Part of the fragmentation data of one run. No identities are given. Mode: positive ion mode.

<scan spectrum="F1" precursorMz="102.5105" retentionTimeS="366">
<mz_array>79.019 88.024 88.057 91.003 92.001 93.024 96.936 97.030</mz_array>
<intensity_array>38 100 4 5 3 2 2 40</intensity_array>
</scan>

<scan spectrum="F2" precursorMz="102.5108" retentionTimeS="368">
<mz_array>75.014 79.020 88.024 89.024 97.030 100.008 100.032</mz_array>
<intensity_array>2 40 100 2 21 6 4</intensity_array>
</scan>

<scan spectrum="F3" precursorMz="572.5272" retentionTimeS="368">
<mz_array>109.102 131.002 149.011 184.950 200.906 209.870 234.905 239.957 263.116 272.951 274.968 276.893 291.943 295.025 308.936 329.974 359.942 424.254 464.134 471.055 495.954 509.957 526.506 527.029 535.079 543.003 543.470 545.969</mz_array>
<intensity_array>10 19 26 11 11 9 9 9 10 11 9 13 11 9 10 11 10 10 10 9 11 10 100 29 9 11 9 9</intensity_array>
</scan>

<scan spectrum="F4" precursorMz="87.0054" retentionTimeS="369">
<mz_array>74.979 84.017</mz_array>
<intensity_array>21 100</intensity_array>
</scan>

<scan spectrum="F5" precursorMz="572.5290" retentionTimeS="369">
<mz_array>102.065 131.002 145.016 155.090 167.013 177.121 188.043 229.113 229.918 232.921 256.967 261.026 283.988 324.926 344.141 374.810 380.054 395.019 424.024 429.918 433.952 434.933 439.104 449.267 480.856 526.503 526.996 535.539</mz_array>
<intensity_array>9 16 10 12 12 11 11 9 9 10 9 9 12 9 9 10 10 9 16 9 13 10 11 10 9 100 23 9</intensity_array>
</scan>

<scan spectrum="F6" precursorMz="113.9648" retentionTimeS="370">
<mz_array>81.994 82.012 82.996 83.056 83.997 84.046 86.997 90.949 91.002 92.001 96.861 97.063 98.974 100.007 100.121 101.005 101.024 103.022 108.958 112.032 113.965</mz_array>
<intensity_array>4 5 4 6 5 3 8 40 52 25 5 5 5 27 4 13 4 6 14 4 100</intensity_array>
</scan>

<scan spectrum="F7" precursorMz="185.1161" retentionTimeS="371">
<mz_array>84.960 93.020 95.084 99.063 113.966 114.966 119.083 122.917 131.089 141.962 143.919 143.967 144.003 144.994 145.917 145.951 151.023 154.967 155.974 160.972 161.933 164.985 167.019 167.142 170.944 171.997 181.952 185.115</mz_array>
<intensity_array>12 23 16 13 14 12 11 21 14 13 38 17 16 19 18 15 12 14 15 18 19 17 24 22 13 12 26 100</intensity_array>
</scan>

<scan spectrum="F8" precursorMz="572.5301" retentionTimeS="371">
<mz_array>83.085 131.005 139.004 153.003 164.985 206.044 229.077 279.155 280.901 282.956 340.982 342.372 343.917 348.382 358.863 361.343 395.404 452.068 461.891 479.437 507.320 519.520 526.503 527.001 529.778 529.921 531.140 542.498</mz_array>
<intensity_array>21 23 18 23 44 25 23 18 17 18 21 23 24 20 19 17 22 17 22 19 21 32 100 33 21 19 18 17</intensity_array>
</scan>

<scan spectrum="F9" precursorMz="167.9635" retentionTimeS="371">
<mz_array>82.981 84.960 85.027 94.076 98.972 99.082 105.961 108.994 109.067 120.025 121.101 123.970 125.069 125.102 125.990 143.007 143.997 144.983 147.945 149.028 151.095 159.040 162.012</mz_array>
<intensity_array>6 100 9 9 10 11 27 12 7 10 22 9 13 10 47 7 31 7 10 5 6 11 25</intensity_array>
</scan>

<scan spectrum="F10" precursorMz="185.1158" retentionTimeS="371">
<mz_array>84.961 97.943 97.971 97.993 114.964 115.949 119.977 124.966 141.067 142.958 143.923 143.959 144.973 145.931 145.988 150.979 154.935 160.973 161.973 162.016 163.004 163.116 163.986 166.940 172.982 178.998 181.989 185.117</mz_array>
<intensity_array>17 24 17 21 15 22 17 17 21 16 25 56 18 26 17 28 14 23 36 24 17 100 14 20 15 21 18 59</intensity_array>
</scan>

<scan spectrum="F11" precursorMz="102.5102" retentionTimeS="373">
<mz_array>74.973 79.020 84.016 85.929 88.024 91.001 97.030 98.031</mz_array>
<intensity_array>2 57 4 3 100 4 47 5</intensity_array>
</scan>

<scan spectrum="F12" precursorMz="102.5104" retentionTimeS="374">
<mz_array>79.019 88.024 88.074 89.027 91.002 97.029 98.028 100.036</mz_array>
<intensity_array>49 100 4 6 3 74 3 3</intensity_array>
</scan>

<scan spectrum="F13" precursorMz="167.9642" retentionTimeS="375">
<mz_array>84.961 85.032 93.068 95.090 105.033 107.049 107.083 109.062 121.066 123.081 125.104 125.965 125.990 127.964 131.000 141.038 143.994 144.958 145.003 145.059 149.013 149.098 151.114 153.018 162.009 163.012 164.985 166.089</mz_array>
<intensity_array>100 6 11 11 8 11 12 6 7 8 16 6 26 8 25 12 8 5 8 10 23 10 14 6 7 17 9 16</intensity_array>
</scan>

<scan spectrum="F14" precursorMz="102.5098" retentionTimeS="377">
<mz_array>75.010 78.991 79.020 81.014 84.016 85.009 85.031 88.004 88.024 89.025 90.002 91.003 97.029 99.997</mz_array>
<intensity_array>3 4 64 4 3 4 2 3 100 4 4 11 60 3</intensity_array>
</scan>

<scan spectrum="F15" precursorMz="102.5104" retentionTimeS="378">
<mz_array>79.019 80.037 88.025 89.027 89.089 90.000 92.000 97.030</mz_array>
<intensity_array>71 3 100 3 3 3 3 56</intensity_array>
</scan>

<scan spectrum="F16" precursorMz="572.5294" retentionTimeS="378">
<mz_array>124.082 133.928 137.062 159.079 161.011 164.981 199.125 207.040 236.134 239.092 275.166 281.088 374.933 377.881 386.782 386.809 433.943 438.995 464.164 469.414 483.863 496.805 521.726 526.505 527.010 528.981 543.007 544.502</mz_array>
<intensity_array>14 15 20 15 14 16 15 19 18 17 15 20 17 16 14 14 14 16 21 18 18 16 17 100 49 18 18 26</intensity_array>
</scan>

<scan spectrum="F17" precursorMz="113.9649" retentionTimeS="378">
<mz_array>81.996 82.997 90.949 91.003 92.002 97.068 97.969 100.009 100.944 101.006 103.012 113.965</mz_array>
<intensity_array>7 7 54 78 25 6 4 15 15 9 8 100</intensity_array>
</scan>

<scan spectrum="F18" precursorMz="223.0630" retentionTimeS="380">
<mz_array>97.065 105.033 112.993 115.979 118.998 131.003 132.006 137.964 139.016 139.923 141.959 149.136 159.971 164.980 165.997 168.975 169.019 178.008 179.057 182.953 184.968 191.004 198.970 200.000 200.134 207.036 209.005 223.062</mz_array>
<intensity_array>16 20 22 16 19 30 20 17 30 46 76 18 78 25 19 19 17 20 20 100 25 34 18 28 23 76 25 72</intensity_array>
</scan>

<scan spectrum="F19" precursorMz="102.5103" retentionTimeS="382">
<mz_array>75.010 78.031 79.020 87.974 88.024 90.017 91.003 93.020 97.030 98.033</mz_array>
<intensity_array>2 3 40 2 100 2 3 3 55 3</intensity_array>
</scan>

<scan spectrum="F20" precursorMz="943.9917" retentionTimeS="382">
<mz_array>86.097 89.061 102.067 123.081 212.020 214.880 248.939 276.898 307.098 342.906 350.904 388.088 399.709 436.968 459.072 460.312 489.495 515.377 520.048 634.183 719.796 753.005 784.845 828.703 838.145 848.612 865.755 943.995</mz_array>
<intensity_array>14 17 17 15 17 13 13 15 18 13 16 13 19 14 13 21 14 22 13 14 14 14 14 17 22 21 12 100</intensity_array>
</scan>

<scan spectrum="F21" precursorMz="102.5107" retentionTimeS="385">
<mz_array>79.019 84.962 87.045 88.024 89.028 91.002 92.949 97.030 100.004 100.030</mz_array>
<intensity_array>37 2 3 100 3 8 3 49 4 3</intensity_array>
</scan>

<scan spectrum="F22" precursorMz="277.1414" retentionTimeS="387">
<mz_array>97.064 99.987 113.057 131.002 131.930 132.931 133.103 149.014 151.024 166.982 172.983 176.974 178.959 184.941 189.024 195.841 198.967 206.980 208.051 213.917 216.962 221.065 222.944 241.027 243.011 254.975 256.927 277.139</mz_array>
<intensity_array>14 9 11 25 9 11 10 17 12 20 17 15 13 10 9 12 21 12 12 13 11 10 13 13 15 15 14 100</intensity_array>
</scan>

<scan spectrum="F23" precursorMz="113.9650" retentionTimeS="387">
<mz_array>81.998 82.996 84.928 86.996 90.948 91.003 92.001 95.020 95.974 98.068 100.007 101.007 103.943 104.014 113.964</mz_array>
<intensity_array>8 11 5 8 10 90 61 13 11 9 51 24 6 8 100</intensity_array>
</scan>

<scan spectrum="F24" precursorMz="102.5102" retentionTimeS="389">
<mz_array>79.019 82.929 88.025 89.028 92.002 97.029 98.028</mz_array>
<intensity_array>28 2 100 3 3 27 2</intensity_array>
</scan>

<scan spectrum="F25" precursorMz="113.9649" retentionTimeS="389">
<mz_array>81.997 87.996 90.948 91.002 92.001 92.998 93.022 95.018 96.045 97.063 97.104 99.020 100.007 100.943 101.006 102.010 103.015 110.014 113.965</mz_array>
<intensity_array>15 6 29 78 70 9 8 12 5 7 6 2 29 20 31 10 10 6 100</intensity_array>
</scan>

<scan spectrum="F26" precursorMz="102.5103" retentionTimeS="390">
<mz_array>79.019 84.016 88.025 91.003 92.004 97.029</mz_array>
<intensity_array>44 3 100 7 3 28</intensity_array>
</scan>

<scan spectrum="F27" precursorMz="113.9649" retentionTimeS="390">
<mz_array>81.996 82.999 83.061 87.006 90.001 90.024 90.949 91.002 92.003 93.000 95.040 97.041 99.007 100.008 100.943 101.005 102.010 103.011 103.034 108.961 110.012 112.032 113.965</mz_array>
<intensity_array>12 12 4 9 5 9 51 74 31 8 9 4 7 32 6 15 5 11 7 10 3 11 100</intensity_array>
</scan>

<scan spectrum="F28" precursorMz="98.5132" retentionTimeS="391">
<mz_array>78.001 81.047 87.005 88.010 88.024 96.011 97.010</mz_array>
<intensity_array>14 6 100 14 9 68 10</intensity_array>
</scan>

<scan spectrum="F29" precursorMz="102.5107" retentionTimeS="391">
<mz_array>79.019 84.959 88.024 90.022 91.003 92.002 97.030 98.028 101.006</mz_array>
<intensity_array>55 2 100 3 3 5 54 3 2</intensity_array>
</scan>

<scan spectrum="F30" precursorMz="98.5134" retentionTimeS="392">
<mz_array>77.997 86.008 87.006 96.010</mz_array>
<intensity_array>7 5 100 70</intensity_array>
</scan>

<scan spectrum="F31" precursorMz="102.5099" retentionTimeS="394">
<mz_array>79.019 81.014 88.024 97.030 98.082 100.034</mz_array>
<intensity_array>47 2 100 71 2 2</intensity_array>
</scan>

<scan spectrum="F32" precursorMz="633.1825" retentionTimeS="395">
<mz_array>89.059 102.068 134.091 155.106 165.039 196.920 205.035 263.006 269.050 296.842 361.084 386.836 448.799 448.919 474.812 484.877 487.130 496.852 503.193 513.293 526.520 531.144 534.974 539.968 550.071 573.214 601.054 633.177</mz_array>
<intensity_array>17 18 29 30 17 16 18 16 17 16 20 17 17 18 17 16 29 17 18 26 22 25 20 18 18 17 17 100</intensity_array>
</scan>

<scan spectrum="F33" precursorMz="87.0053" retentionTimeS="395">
<mz_array>82.983 87.005</mz_array>
<intensity_array>94 100</intensity_array>
</scan>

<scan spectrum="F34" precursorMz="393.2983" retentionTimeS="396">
<mz_array>131.002 135.043 172.993 186.981 223.059 238.103 239.050 239.953 243.033 250.999 252.080 260.903 266.837 276.082 279.014 281.044 284.935 298.942 320.957 322.946 330.876 343.148 344.993 345.107 351.000 352.040 356.015 393.299</mz_array>
<intensity_array>6 6 5 6 8 6 6 6 7 6 5 6 7 7 6 6 6 5 6 7 6 6 6 15 8 7 9 100</intensity_array>
</scan>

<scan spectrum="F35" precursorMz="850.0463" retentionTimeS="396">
<mz_array>175.987 203.958 207.044 221.005 247.925 253.008 292.920 313.147 317.939 349.051 381.469 431.943 469.746 488.290 542.835 563.990 606.906 620.943 675.987 704.146 720.835 739.407 794.746 807.010 807.996 809.008 810.013 846.847</mz_array>
<intensity_array>9 8 9 11 14 8 8 8 9 14 7 22 8 10 8 12 8 8 34 8 9 12 9 8 100 27 9 9</intensity_array>
</scan>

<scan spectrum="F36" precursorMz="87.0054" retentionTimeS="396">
<mz_array>75.012 78.000 81.995 84.016 87.006</mz_array>
<intensity_array>100 34 24 77 26</intensity_array>
</scan>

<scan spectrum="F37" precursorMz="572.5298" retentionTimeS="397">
<mz_array>80.055 98.979 188.002 203.825 267.022 280.819 289.026 290.356 301.104 302.029 303.987 310.100 375.125 387.238 434.863 454.008 475.384 495.972 499.835 500.898 526.503 527.523 527.986 528.053 529.013 536.997 543.495 546.902</mz_array>
<intensity_array>11 11 12 12 14 10 11 11 12 10 11 10 10 10 14 10 11 14 12 11 100 19 10 11 11 10 19 11</intensity_array>
</scan>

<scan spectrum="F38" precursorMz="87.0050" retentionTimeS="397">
<mz_array>75.013 84.018 87.005</mz_array>
<intensity_array>65 100 85</intensity_array>
</scan>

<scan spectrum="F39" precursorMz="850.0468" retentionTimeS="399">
<mz_array>159.119 211.100 212.915 225.929 227.923 249.902 263.838 272.909 279.955 356.915 357.038 359.992 371.956 409.990 445.987 451.947 543.969 557.167 577.938 594.687 614.820 623.244 675.919 676.974 808.001 809.009 810.021 850.044</mz_array>
<intensity_array>6 6 8 8 7 7 9 8 7 6 6 7 8 7 6 8 6 8 6 7 7 7 6 9 100 14 7 12</intensity_array>
</scan>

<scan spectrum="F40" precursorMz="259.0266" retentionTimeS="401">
<mz_array>123.078 125.100 125.990 127.075 131.003 131.083 148.991 149.010 149.045 158.930 166.980 168.978 179.038 181.154 184.992 186.988 192.889 197.033 203.000 203.061 204.921 222.999 223.052 224.056 234.028 235.997 237.017 259.029</mz_array>
<intensity_array>12 13 10 15 46 15 13 35 23 25 27 17 9 11 100 23 20 12 9 11 10 10 85 8 8 11 9 22</intensity_array>
</scan>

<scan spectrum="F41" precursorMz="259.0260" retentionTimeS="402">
<mz_array>85.029 88.110 108.961 112.993 131.003 132.004 149.012 149.047 150.016 163.020 166.981 169.990 183.997 184.044 184.993 186.983 190.059 199.942 202.978 203.009 210.072 214.989 216.917 219.020 221.035 223.051 223.172 259.022</mz_array>
<intensity_array>12 12 10 12 92 17 76 17 14 14 14 19 10 14 44 23 14 11 11 20 11 11 16 15 18 100 15 11</intensity_array>
</scan>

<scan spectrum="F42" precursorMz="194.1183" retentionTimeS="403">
<mz_array>89.062 107.962 108.962 109.961 112.031 120.998 131.001 135.046 135.081 138.126 145.984 146.977 150.093 151.953 152.952 153.944 154.962 164.983 167.067 168.946 169.960 170.946 171.961 175.975 184.057 185.023 191.019 194.120</mz_array>
<intensity_array>26 84 29 23 18 19 16 29 17 19 17 22 17 100 24 20 27 42 15 16 45 38 63 16 19 19 17 75</intensity_array>
</scan>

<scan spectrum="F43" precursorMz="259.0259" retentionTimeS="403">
<mz_array>121.065 131.002 146.949 149.013 149.131 150.016 154.947 154.979 166.977 166.998 176.103 181.028 181.137 184.867 184.991 186.984 201.071 201.987 203.000 214.930 216.904 223.051 223.087 224.049 225.051 235.953 236.006 252.930</mz_array>
<intensity_array>11 100 9 26 9 9 13 11 27 10 11 14 10 12 19 21 11 11 28 9 9 69 9 11 9 9 34 12</intensity_array>
</scan>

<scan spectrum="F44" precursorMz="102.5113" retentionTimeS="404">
<mz_array>79.019 88.024 91.001 93.021 93.988 97.029 99.021</mz_array>
<intensity_array>46 100 2 2 2 60 2</intensity_array>
</scan>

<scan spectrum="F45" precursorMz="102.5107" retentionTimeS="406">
<mz_array>78.012 79.020 88.024 89.023 97.030 99.007</mz_array>
<intensity_array>3 39 100 2 52 2</intensity_array>
</scan>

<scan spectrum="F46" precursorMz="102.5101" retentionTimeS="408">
<mz_array>79.019 88.025 91.002 97.029</mz_array>
<intensity_array>33 100 7 55</intensity_array>
</scan>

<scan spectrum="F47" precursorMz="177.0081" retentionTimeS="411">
<mz_array>84.961 85.105 96.058 100.968 106.030 112.993 131.004 149.019 167.024 167.970 173.971 174.106 177.007</mz_array>
<intensity_array>9 13 15 7 14 16 100 46 39 15 14 16 27</intensity_array>
</scan>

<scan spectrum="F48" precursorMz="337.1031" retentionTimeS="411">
<mz_array>133.030 143.052 166.011 166.986 184.987 187.061 201.969 207.097 211.018 220.898 238.184 245.071 248.989 253.134 256.066 259.031 259.954 272.069 285.125 290.874 291.891 293.001 301.901 303.874 321.373 328.040 335.195 337.107</mz_array>
<intensity_array>18 9 16 10 10 15 14 12 18 12 16 10 13 12 12 11 11 10 11 19 12 11 10 11 11 9 10 100</intensity_array>
</scan>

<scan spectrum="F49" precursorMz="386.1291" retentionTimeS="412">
<mz_array>107.048 148.956 169.048 182.076 183.034 190.021 197.080 221.038 229.111 230.116 231.123 239.057 241.074 247.069 276.202 282.082 292.887 293.065 297.136 310.204 312.941 313.122 325.082 327.949 331.029 337.654 348.925 386.130</mz_array>
<intensity_array>11 12 17 10 11 11 11 16 38 39 32 17 49 11 12 12 10 15 15 10 17 10 16 11 12 11 12 100</intensity_array>
</scan>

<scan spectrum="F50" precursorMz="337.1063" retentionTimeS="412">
<mz_array>84.963 113.965 118.992 135.909 142.160 151.097 153.165 155.002 161.971 162.986 167.964 193.089 232.965 253.063 259.025 263.008 270.828 276.879 281.984 283.946 307.889 308.916 312.843 314.661 317.155 327.955 331.212 337.104</mz_array>
<intensity_array>11 12 11 11 14 13 13 13 10 14 11 12 17 13 12 11 12 11 13 13 14 11 13 12 15 13 12 100</intensity_array>
</scan>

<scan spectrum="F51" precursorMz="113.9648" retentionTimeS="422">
<mz_array>81.997 82.984 83.993 90.949 91.003 92.001 93.021 94.026 95.031 97.967 99.004 100.008 100.139 100.943 101.008 101.921 103.957 108.956 113.964</mz_array>
<intensity_array>13 6 2 37 47 13 6 7 3 2 5 35 5 6 8 4 4 8 100</intensity_array>
</scan>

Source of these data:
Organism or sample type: Mus musculus
Instrument: maXis 4G
Preparation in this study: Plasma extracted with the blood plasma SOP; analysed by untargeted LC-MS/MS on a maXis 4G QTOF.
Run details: group: germ-free mouse
Project: Nobel twin study blood plasma
